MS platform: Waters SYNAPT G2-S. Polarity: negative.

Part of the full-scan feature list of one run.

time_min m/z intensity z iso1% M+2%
2.54 146.061 7.4e3 - - -
2.54 190.051 6.7e3 - - -
2.54 175.025 6.4e3 1 9 -
2.54 103.003 5.9e3 - - -
2.55 192.066 7.0e4 - - -
2.55 293.063 6.2e4 1 9 -
2.55 225.113 9.7e3 - - -
2.55 404.193 6.7e3 - - -
2.57 307.139 5.9e4 1 11 -
2.57 224.093 2.6e4 - - -
2.57 319.139 1.8e4 1 14 -
2.57 401.179 1.5e4 1 18 -
2.57 416.190 1.5e4 - - -
2.57 403.194 1.4e4 - - -
2.63 418.206 5.4e4 - - -
2.65 429.080 2.7e4 1 19 -
2.65 252.051 9.4e3 - - -
2.67 163.040 1.6e4 1 8 -
2.67 399.164 1.1e4 1 18 -
2.67 119.050 1.1e4 - - -
2.68 172.098 9.2e4 1 8 -
2.68 130.087 4.7e4 - - -
2.68 295.129 2.8e4 1 16 -
2.68 159.066 2.3e4 - - -
2.68 363.128 9.8e3 1 15 -
2.68 665.167 8.6e3 1 26 -
2.68 397.149 6.2e3 1 18 -
2.70 214.108 1.7e4 1 12 -
2.70 347.133 1.1e4 1 21 -
2.70 416.191 7.8e3 1 28 -
2.70 325.092 7.5e3 - - -
2.70 293.015 6.6e3 1 15 12
2.70 241.108 6.6e3 - - -
2.70 227.129 6.3e3 - - -
2.72 189.077 2.5e4 - - -
2.72 254.049 1.7e4 1 13 -
2.74 283.082 4.3e4 - - -
2.74 360.147 1.4e4 1 21 -
2.74 334.132 1.1e4 1 17 -
2.74 306.137 6.9e3 - - -
2.74 371.133 6.8e3 - - -
2.74 113.024 5.6e3 - - -
2.75 182.082 2.3e5 1 7 -
2.78 173.082 8.2e3 - - -
2.78 273.007 8.0e3 1 9 -
2.80 194.046 1.5e5 1 7 -
2.80 150.056 1.2e5 1 7 -
2.80 376.142 2.5e4 1 17 5
2.80 479.116 5.8e3 - - -
2.82 231.077 1.3e5 1 10 -
2.82 433.111 6.8e4 1 19 -
2.82 347.133 1.5e4 - - -
2.82 359.133 9.3e3 1 21 -
2.82 463.159 9.1e3 - - -
2.83 399.164 1.8e4 1 17 -
2.83 380.173 1.1e4 1 21 -
2.83 535.178 5.9e3 1 27 -
2.85 431.096 2.2e5 1 17 -
2.85 635.193 1.8e4 - - -
2.85 374.134 1.8e4 1 22 -
2.85 529.062 7.6e3 1 25 -
2.85 453.077 7.6e3 1 20 -
2.85 170.082 7.0e3 - - -
2.87 375.164 2.1e4 - - -
2.87 187.007 1.8e4 - - -
2.87 165.055 1.3e4 - - -
2.87 218.997 1.2e4 1 10 4
2.88 345.154 1.5e4 1 15 -
2.88 549.157 9.2e3 1 23 -
2.90 401.180 2.8e4 1 17 -
2.90 297.097 1.7e4 - - -
2.92 184.098 9.4e5 1 7 1
2.92 242.139 4.7e4 1 10 -
2.92 303.180 3.8e4 1 13 -
2.92 403.195 3.4e4 1 19 3
2.92 172.098 2.6e4 - - -
2.92 346.095 2.3e4 1 15 -
2.92 140.108 1.6e4 - - -
2.94 430.206 2.8e4 1 23 -
2.94 364.178 1.8e4 1 18 4
2.96 445.075 1.9e5 1 17 -
2.96 269.045 8.4e4 1 12 -
2.96 891.154 5.1e4 1 39 -
2.96 543.041 1.6e4 1 21 -
2.96 175.025 1.1e4 1 7 -
2.96 565.022 7.0e3 - - -
2.98 165.056 2.3e4 - - -
2.98 147.045 9.5e3 - - -
2.98 475.085 7.4e3 - - -
3.00 253.050 3.8e4 1 14 -
3.00 240.124 8.5e3 1 11 -
3.00 599.067 8.1e3 1 26 -
3.02 217.108 4.0e4 1 9 -
3.02 320.116 2.9e4 1 13 4
3.02 345.154 1.5e4 1 15 -
3.02 361.149 6.0e3 - - -
3.07 222.077 8.0e3 1 12 -
3.08 349.149 9.7e4 1 13 2
3.08 219.124 1.9e4 1 10 -
3.08 595.162 1.5e4 1 29 -
3.08 545.057 1.3e4 1 21 -
3.08 228.124 8.2e3 1 12 -
3.10 172.098 2.3e5 1 6 -
3.10 447.091 2.1e5 1 17 3
3.10 271.061 4.0e4 1 15 -
3.10 567.038 8.3e3 1 23 -
3.10 175.025 8.3e3 - - -
3.10 361.149 6.7e3 - - -
3.12 308.077 7.6e3 - - -
3.15 278.106 1.4e4 1 13 -
3.15 242.139 1.0e4 - - -
3.16 201.113 7.7e3 1 9 -
3.20 175.097 6.4e3 - - -
3.22 347.133 1.1e4 - - -
3.22 244.118 8.9e3 1 11 -
3.22 361.148 8.8e3 - - -
3.22 625.136 6.3e3 1 27 8
3.23 204.066 6.1e4 1 11 -
3.25 281.113 6.8e4 1 12 1
3.25 445.075 1.8e4 1 21 7
3.25 242.139 1.2e4 1 11 -
3.25 237.124 6.5e3 - - -
3.27 383.169 3.3e4 1 20 -
3.27 477.174 1.1e4 - - -
3.28 303.107 9.2e3 - - -
3.28 345.117 8.3e3 - - -
3.28 443.059 6.2e3 - - -
3.30 385.184 7.9e3 - - -
3.35 265.119 2.7e4 - - -
3.36 121.029 9.8e3 1 8 -
3.38 477.173 9.8e4 1 20 3
3.38 361.149 1.6e4 1 17 4
3.38 575.139 1.4e4 1 25 -
3.40 206.082 2.1e5 1 8 1
3.40 268.064 1.5e4 1 14 5
3.40 295.081 1.1e4 - - -
3.40 162.092 6.7e3 - - -
3.42 385.185 3.9e4 1 18 -
3.42 399.164 7.0e3 1 20 -
3.43 433.205 6.3e3 - - -
3.48 325.139 3.1e4 1 14 2
3.48 266.139 8.9e3 - - -
3.51 387.200 5.5e5 1 15 2
3.51 775.405 4.5e4 1 34 -
3.51 507.148 1.4e4 1 20 -
3.51 449.106 7.5e3 - - -
3.51 797.386 6.1e3 1 37 -
3.53 433.111 6.0e3 1 23 -
3.55 201.113 5.7e3 1 13 -
3.56 277.129 9.1e3 - - -
3.58 447.090 2.4e4 1 20 -
3.62 593.183 7.1e3 1 24 -
3.62 385.185 6.7e3 1 17 -
3.63 144.045 4.5e4 1 8 -
3.63 306.137 1.1e4 1 12 -
3.63 325.092 1.1e4 1 18 3
3.63 489.064 7.9e3 1 25 -
3.65 377.143 6.2e3 1 21 4
3.67 387.201 3.0e4 1 17 4
3.67 277.129 1.2e4 1 12 -
3.70 216.124 1.7e4 - - -
3.71 417.117 4.2e5 1 17 2
3.71 835.238 6.7e4 1 40 9
3.71 537.065 1.6e4 1 22 -
3.71 857.219 8.2e3 - - -
3.71 175.025 6.1e3 1 7 -
3.78 204.067 5.3e5 1 9 1
3.78 160.077 1.8e5 1 8 1
3.78 431.120 4.5e4 1 20 3
3.78 130.066 1.3e4 1 8 -
3.78 103.055 1.1e4 1 8 -
3.78 132.082 1.1e4 1 7 -
3.78 324.015 9.7e3 1 12 6
3.78 652.156 7.7e3 1 37 -
3.78 355.102 7.4e3 1 17 -
3.78 289.165 6.3e3 - - -
3.80 447.091 2.7e4 1 21 6
3.80 389.216 2.5e4 1 18 3
3.82 295.129 2.5e4 1 19 -
3.85 417.117 1.0e6 1 18 2
3.85 835.238 2.3e5 1 38 8
3.85 515.083 3.8e4 1 20 9
3.85 857.219 2.0e4 1 40 -
3.85 537.064 1.7e4 1 22 8
3.88 851.232 5.7e3 - - -
3.90 433.111 2.3e4 1 19 -
3.90 348.147 8.2e3 1 17 4
3.90 321.154 6.5e3 1 17 -
3.93 254.139 2.1e4 1 15 -
3.93 383.169 1.4e4 1 19 -
3.95 349.001 1.7e4 1 18 -
3.98 505.096 6.6e3 1 25 5
4.08 187.098 1.0e5 1 7 1
4.08 153.019 2.0e4 - - -
4.08 125.097 1.3e4 1 7 -
4.08 209.079 7.0e3 1 15 -
4.10 269.045 7.4e3 - - -
4.11 341.123 8.2e4 1 14 2
4.11 237.124 2.6e4 1 13 -
4.13 485.164 1.3e4 1 23 -
4.13 203.129 6.7e3 - - -
4.22 489.137 6.4e3 1 22 5
4.24 387.165 8.0e3 1 23 -
4.28 361.185 6.7e3 1 16 -
4.33 269.045 4.9e4 1 13 2
4.33 615.061 7.9e3 1 28 -
4.35 385.185 2.0e5 1 15 2
4.35 505.133 7.6e3 1 17 6
4.35 433.111 7.2e3 1 22 6
4.43 189.113 1.1e4 1 12 -
4.53 333.006 2.6e5 1 12 -
4.53 279.134 1.3e4 1 16 2
4.53 335.021 1.1e4 1 20 -
4.55 269.139 1.2e4 1 13 -
4.55 447.127 8.1e3 1 19 -
4.56 268.155 3.5e5 1 11 1
4.56 253.050 1.2e5 1 12 1
4.56 537.314 1.9e4 1 27 -
4.56 388.103 1.4e4 1 17 -
4.56 559.296 8.8e3 1 33 -
4.56 515.083 5.9e3 1 24 13
4.58 335.003 9.8e3 1 15 -
4.63 186.113 9.8e4 1 8 1
4.63 395.214 7.1e3 - - -
4.63 306.062 6.4e3 - - -
4.71 267.159 6.1e3 - - -
4.73 563.172 8.3e3 1 33 8
4.75 225.076 9.7e3 1 12 -
4.75 261.112 9.6e3 1 20 -
4.86 363.016 1.9e4 - - -
4.88 488.156 6.8e3 1 22 -
4.88 283.060 6.1e3 1 22 -
4.90 264.073 8.1e3 1 12 6
4.91 433.205 8.2e3 1 26 5
4.93 373.185 1.6e5 1 15 2
4.93 747.375 1.2e4 1 31 -
4.93 290.999 8.4e3 1 14 11
4.93 493.133 8.2e3 1 22 11
4.93 441.171 6.0e3 1 20 -
4.98 240.124 9.2e3 1 15 -
4.98 263.128 6.0e3 1 15 -
5.03 323.116 2.9e4 1 13 5
5.03 155.108 9.3e3 1 9 -
5.03 387.200 7.5e3 1 18 -
5.06 259.097 1.5e4 1 18 -
5.10 387.164 1.2e4 1 19 3
5.18 266.139 6.8e3 1 15 -
5.23 383.169 3.3e4 1 19 4
5.23 203.129 7.8e3 1 10 -
5.24 452.193 7.8e3 1 18 6
5.41 449.106 1.0e5 1 18 3
5.41 273.076 1.9e4 1 13 2
5.41 547.072 1.2e4 1 22 6
5.41 186.113 8.2e3 1 10 -
5.41 471.087 6.4e3 1 21 -
5.43 203.129 1.3e4 1 10 -
5.48 253.050 1.3e5 1 11 1
5.50 155.107 1.0e4 1 9 -
5.50 199.097 6.0e3 1 11 -
5.52 371.078 1.8e4 1 16 4
5.54 255.066 3.3e4 1 14 -
5.61 349.000 1.0e4 1 18 -
5.61 301.128 9.3e3 1 16 -
5.63 375.164 2.2e4 1 17 3
5.63 385.184 1.5e4 1 17 -
5.64 443.095 9.4e3 1 23 -
5.68 449.106 2.6e4 1 15 -
5.71 155.108 1.3e4 - - -
5.71 199.097 8.1e3 - - -
5.76 337.037 1.8e5 1 12 4
5.76 387.164 4.5e4 1 16 -
5.76 198.113 1.4e4 1 12 -
5.78 467.210 8.2e3 - - -
5.83 391.195 7.5e3 1 17 -
5.84 360.147 4.4e4 1 15 4
5.84 419.226 7.5e3 1 21 -
5.86 387.200 2.0e4 - - -
5.86 198.113 1.8e4 1 11 -
5.86 676.331 8.3e3 - - -
5.86 269.175 7.6e3 - - -
5.89 201.113 2.2e5 1 7 1
5.89 139.113 1.4e4 1 11 -
5.89 256.154 1.3e4 1 13 -
5.89 223.095 1.1e4 1 12 -
5.91 703.361 2.9e4 1 34 7
5.96 433.112 5.3e5 1 17 3
5.96 257.081 3.9e4 1 14 -
5.96 455.093 1.2e4 - - -
5.96 175.025 1.1e4 - - -
5.96 487.085 9.1e3 - - -
5.96 755.159 7.3e3 1 42 -
5.98 201.113 2.1e5 1 8 1
5.98 139.113 9.1e3 - - -
5.98 358.131 7.2e3 1 34 -
5.99 431.190 1.0e4 1 21 -
6.01 387.200 1.9e4 1 19 -
6.01 413.216 7.1e3 - - -
6.03 463.121 8.4e3 1 23 -
6.03 351.053 6.3e3 1 14 8
6.04 321.043 1.1e6 1 12 4
6.04 402.168 1.7e4 1 20 7
6.04 241.086 7.3e3 1 15 -
6.04 665.071 5.7e3 1 39 -
6.07 389.216 4.3e4 1 18 3
6.11 465.195 1.9e4 - - -
6.18 459.090 7.0e3 1 23 -
6.19 360.147 8.4e3 1 20 -
6.23 401.216 1.6e4 - - -
6.23 242.139 1.0e4 - - -
6.26 401.179 2.1e4 - - -
6.26 351.053 1.0e4 1 15 -
6.26 489.064 6.4e3 1 22 -
6.27 408.164 5.5e4 - - -
6.27 286.165 4.7e4 - - -
6.27 415.195 1.6e4 1 21 -
6.29 271.060 1.1e4 - - -
6.29 377.068 9.0e3 1 20 -
6.31 303.144 3.7e5 - - -
6.31 355.138 2.2e5 - - -
6.31 349.001 5.5e4 1 15 5
6.32 203.129 9.1e3 - - -
6.32 429.174 8.4e3 1 18 -
6.32 525.230 8.1e3 1 27 -
6.34 302.106 3.2e4 1 12 4
6.34 198.113 9.2e3 - - -
6.34 461.106 6.8e3 - - -
6.36 445.111 3.7e4 - - -
6.38 373.149 1.0e5 1 14 -
6.38 331.138 7.8e3 1 19 -
6.39 387.164 9.1e3 - - -
6.39 472.253 7.1e3 - - -
6.41 415.195 3.4e5 1 16 -
6.41 337.037 1.1e4 1 17 5
6.44 269.045 9.9e4 1 11 -
6.44 198.113 2.5e4 - - -
6.44 290.142 1.9e4 - - -
6.44 305.159 1.4e4 - - -
6.46 459.090 1.2e4 - - -
6.46 401.216 8.5e3 1 21 -
6.49 415.231 1.5e4 1 23 -
6.49 413.215 6.6e3 1 21 -
6.51 361.200 1.0e4 - - -
6.52 569.329 8.7e4 1 27 -
6.52 253.144 8.0e3 - - -
6.52 376.142 6.2e3 1 19 -
6.54 329.159 5.7e4 1 15 -
6.54 467.188 6.6e3 - - -
6.56 353.032 1.4e5 1 13 5
6.56 273.076 3.1e4 1 14 2
6.56 401.179 1.3e4 - - -
6.58 200.129 3.2e4 - - -
6.58 305.159 1.6e4 1 16 -
6.59 383.169 3.8e4 1 17 -
6.59 387.200 3.1e4 1 20 -
6.59 371.133 3.1e4 - - -
6.59 355.138 1.0e4 - - -
6.59 212.129 9.0e3 1 12 -
6.62 227.128 5.7e3 - - -
6.64 401.215 1.1e4 1 17 -
6.64 327.216 7.9e3 1 19 -
6.66 201.113 6.8e3 - - -
6.67 415.231 2.1e4 1 20 -
6.67 431.132 1.5e4 - - -
6.67 360.147 7.5e3 1 20 12
6.69 244.155 3.0e4 - - -
6.69 481.204 2.7e4 1 24 -
6.69 254.139 5.9e3 - - -
6.69 116.035 5.9e3 - - -
6.71 316.121 7.9e4 1 12 4
6.71 222.113 1.6e4 - - -
6.71 410.125 9.2e3 - - -
6.72 212.129 6.0e3 - - -
6.74 224.129 6.7e3 1 16 -
6.76 415.194 2.5e4 1 19 -
6.76 351.146 1.2e4 - - -
6.76 401.215 1.1e4 1 20 -
6.78 317.159 4.9e4 - - -
6.78 553.333 1.3e4 1 34 -
6.80 277.022 2.7e4 1 10 -
6.80 461.142 9.1e3 - - -
6.80 429.173 8.4e3 - - -
6.84 329.232 2.0e4 1 19 -
6.84 379.174 1.9e4 1 21 -
6.84 363.016 1.6e4 1 17 5
6.84 257.081 6.8e3 - - -
6.84 341.159 6.1e3 - - -
6.87 226.144 8.2e3 1 15 -
6.89 224.129 2.7e4 - - -
6.89 401.215 7.4e3 1 21 -
6.92 214.144 9.7e3 1 14 -
6.92 267.065 7.0e3 1 16 -
6.94 514.280 3.7e4 1 26 7
6.96 258.170 7.1e3 - - -
6.99 347.021 1.2e4 1 14 4
7.02 343.175 6.3e4 - - -
7.02 379.011 1.9e4 1 18 7
7.02 299.055 7.5e3 1 16 3
7.07 277.144 1.9e4 1 7 -
7.07 319.175 1.6e4 - - -
7.09 393.189 1.6e4 1 23 3
